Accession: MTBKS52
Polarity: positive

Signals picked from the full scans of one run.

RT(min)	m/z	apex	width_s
16.85	553.544	3.2e1	4
16.85	647.621	2.3e1	4
16.85	703.560	2.2e1	4
16.85	473.350	2.0e1	5
16.85	506.468	1.8e1	6
16.85	424.367	1.4e1	5
16.86	604.563	5.5e1	5
16.86	648.629	5.4e1	6
16.86	564.545	5.3e1	12
16.86	414.274	5.1e1	9
16.86	676.656	4.0e1	5
16.86	102.129	3.1e1	30
16.86	629.579	2.6e1	5
16.86	708.505	2.3e1	5
16.86	515.420	2.0e1	3
16.86	665.477	1.8e1	3
16.86	509.465	1.6e1	4
16.87	540.532	4.6e1	5
16.87	686.623	3.0e1	8
16.87	327.259	1.5e1	4
16.87	528.527	1.4e1	4
16.87	724.667	1.3e1	6
16.88	445.314	3.5e1	10
16.88	357.257	3.5e1	4
16.88	654.602	3.1e1	8
16.88	573.504	2.6e1	5
16.88	509.481	2.0e1	6
16.88	533.460	1.8e1	4
16.89	610.611	5.2e1	5
16.89	662.643	4.6e1	13
16.89	597.621	2.8e1	3
16.89	531.466	2.0e1	4
16.89	491.416	1.4e1	5
16.89	512.406	1.3e1	7
16.90	590.547	5.2e1	4
16.90	534.499	3.2e1	6
16.90	520.475	2.7e1	4
16.90	569.579	1.6e1	5
16.90	702.509	1.5e1	5
16.90	611.195	1.3e1	5
